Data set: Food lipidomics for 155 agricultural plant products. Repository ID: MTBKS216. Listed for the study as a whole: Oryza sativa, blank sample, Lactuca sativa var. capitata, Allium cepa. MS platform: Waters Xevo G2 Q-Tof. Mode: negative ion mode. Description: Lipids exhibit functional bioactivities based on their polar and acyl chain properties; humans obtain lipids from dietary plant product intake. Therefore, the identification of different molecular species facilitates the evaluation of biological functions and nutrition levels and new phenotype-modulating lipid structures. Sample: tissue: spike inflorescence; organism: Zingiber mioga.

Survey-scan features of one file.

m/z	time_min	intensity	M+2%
219.8462	0.07	1.7e3	-
221.8434	0.10	1.2e3	-
219.8450	0.18	1.6e3	-
221.8386	0.21	1.4e3	-
146.9665	0.23	3.6e3	-
162.9392	0.24	2.3e3	-
299.0779	0.24	1.6e3	-
289.0716	0.25	8.4e3	-
577.1531	0.25	3.1e3	-
341.1067	0.25	2.9e3	-
143.0348	0.25	2.1e3	-
131.0348	0.25	1.5e3	-
113.0244	0.26	4.8e3	-
727.3186	0.26	3.6e3	-
329.0894	0.26	1.9e3	-
128.9584	0.26	1.5e3	-
179.0561	0.27	6.0e3	-
101.0243	0.27	3.5e3	-
112.9861	0.27	1.8e3	-
161.0449	0.27	1.7e3	-
685.3049	0.27	1.7e3	16
1099.3609	0.27	1.2e3	-
727.2390	0.29	6.2e3	-
463.2144	0.29	1.7e3	-
290.0724	0.29	1.3e3	-
173.0088	0.30	3.9e3	-
142.9981	0.30	3.2e3	-
497.2762	0.30	1.3e3	-
367.1063	0.31	2.5e3	-
577.1372	0.31	1.6e3	-
745.3218	0.31	1.2e3	-
449.1084	0.31	3.7e3	-
744.3091	0.31	1.4e3	-
509.2226	0.31	1.2e3	-
287.0561	0.32	5.4e3	-
178.8417	0.32	3.2e3	-
790.2295	0.32	1.2e3	17
377.1784	0.33	2.3e3	-
180.8390	0.33	1.5e3	-
100.9331	0.33	1.3e3	-
445.1908	0.34	4.2e3	-
493.2310	0.34	1.4e3	-
447.2209	0.34	1.8e3	-
429.1920	0.36	1.4e3	-
329.2352	0.39	1.3e3	-
134.8637	0.40	1.4e3	-
180.9217	0.41	1.2e3	-
102.9472	0.41	1.2e3	-
329.2325	0.44	1.2e3	-
219.8465	0.46	1.4e3	-
341.1083	0.49	1.3e3	-
327.2171	0.52	2.3e3	-
180.8373	0.54	1.4e3	-
309.2058	0.56	1.7e3	-
560.2718	0.57	7.1e3	-
533.2522	0.60	4.7e3	-
225.0616	0.60	1.4e3	-
179.0559	0.62	5.4e3	-
431.2544	0.62	1.7e3	-
535.2501	0.62	2.0e3	-
561.2742	0.62	1.9e3	-
420.2376	0.64	1.9e3	-
349.2022	0.72	1.5e4	-
431.2551	0.72	1.3e3	-
455.3043	0.73	1.2e3	-
474.0693	0.74	1.2e3	-
383.2443	0.75	1.4e3	-
311.2230	0.77	3.9e3	-
459.2864	0.77	1.9e3	-
434.2551	0.78	1.6e3	-
309.2056	0.81	3.5e3	-
404.2441	0.81	2.9e3	-
315.1958	0.83	6.7e3	-
473.3006	0.83	1.6e3	-
476.0681	0.83	1.4e3	-
316.1988	0.86	1.3e3	-
291.1959	0.87	3.2e3	-
197.8072	0.87	2.3e3	-
413.2440	0.87	3.6e3	-
427.2584	0.87	2.7e3	-
418.2263	0.87	1.2e3	-
195.8112	0.87	1.2e3	-
526.0589	0.96	1.9e3	-
350.2030	0.96	1.5e3	-
289.2161	0.98	2.0e3	-
414.2372	0.98	1.6e3	-
474.2902	0.98	1.3e3	-
513.0946	0.98	1.2e3	-
374.2334	0.99	2.5e3	-
524.0612	0.99	2.2e3	-
288.2061	0.99	1.2e3	-
333.2071	1.01	1.1e4	-
311.2226	1.01	5.5e3	-
387.2369	1.04	1.8e3	-
476.0673	1.04	1.2e3	-
331.1909	1.07	1.7e4	-
287.2018	1.07	9.2e3	-
414.2288	1.07	1.9e3	-
447.2952	1.07	1.2e3	-
363.2176	1.11	3.1e4	4
